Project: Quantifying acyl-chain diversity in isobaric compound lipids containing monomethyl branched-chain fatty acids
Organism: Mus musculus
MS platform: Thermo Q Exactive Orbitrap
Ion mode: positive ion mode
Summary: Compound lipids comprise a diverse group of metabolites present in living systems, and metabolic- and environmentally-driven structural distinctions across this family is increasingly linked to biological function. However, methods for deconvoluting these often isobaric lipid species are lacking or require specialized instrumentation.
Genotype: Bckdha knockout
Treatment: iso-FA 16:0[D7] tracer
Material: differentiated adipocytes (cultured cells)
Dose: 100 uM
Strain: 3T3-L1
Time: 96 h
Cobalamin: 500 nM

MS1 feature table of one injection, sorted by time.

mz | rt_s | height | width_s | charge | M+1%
820.7371 | 945 | 2.4e6 | 1 | 1 | 57
848.7681 | 945 | 2.4e6 | 1 | 1 | 62
850.7833 | 945 | 2.0e6 | 3 | 1 | 53
846.7527 | 945 | 1.2e6 | 1 | 1 | 54
836.7676 | 945 | 1.1e6 | 1 | 1 | 48
834.7527 | 945 | 9.8e5 | 1 | 1 | 58
794.7213 | 945 | 9.4e5 | 1 | 1 | 52
876.7994 | 945 | 8.5e5 | 3 | - | -
874.7841 | 945 | 7.2e5 | 1 | 1 | 65
862.7838 | 945 | 6.6e5 | 1 | 1 | 58
792.7058 | 945 | 5.0e5 | 3 | - | -
864.7990 | 945 | 4.8e5 | 1 | - | -
796.7369 | 945 | 4.8e5 | 3 | - | -
819.7250 | 945 | 4.8e5 | 3 | - | -
878.8136 | 945 | 4.7e5 | 3 | - | -
809.7406 | 945 | 4.0e5 | 3 | - | -
810.7514 | 945 | 4.0e5 | 3 | - | -
806.7224 | 945 | 3.3e5 | 3 | - | -
850.7835 | 947 | 3.2e6 | 2 | 1 | 52
846.7530 | 947 | 2.1e6 | 2 | 1 | 59
794.7218 | 947 | 1.8e6 | 2 | 1 | 57
836.7681 | 947 | 1.7e6 | 2 | 1 | 59
834.7532 | 947 | 1.7e6 | 2 | 1 | 56
818.7220 | 947 | 1.5e6 | 2 | - | -
876.7997 | 947 | 1.4e6 | 2 | 1 | 53
808.7373 | 947 | 1.3e6 | 2 | 1 | 58
792.7061 | 947 | 1.2e6 | 2 | 1 | 48
874.7842 | 947 | 1.1e6 | 2 | 1 | 72
796.7367 | 947 | 9.6e5 | 2 | 1 | 39
862.7844 | 947 | 9.4e5 | 2 | 1 | 61
806.7221 | 947 | 7.1e5 | 2 | 1 | 59
864.7992 | 947 | 6.4e5 | 2 | 1 | 63
896.7678 | 947 | 6.4e5 | 3 | 1 | 48
872.7680 | 947 | 4.7e5 | 2 | - | -
870.7519 | 947 | 4.2e5 | 2 | - | -
832.7384 | 947 | 4.2e5 | 2 | - | -
860.7692 | 947 | 4.1e5 | 2 | - | -
549.4869 | 947 | 3.7e5 | 3 | - | -
898.7821 | 947 | 3.3e5 | 2 | - | -
312.3253 | 950 | 4.2e5 | 10 | 1 | 25
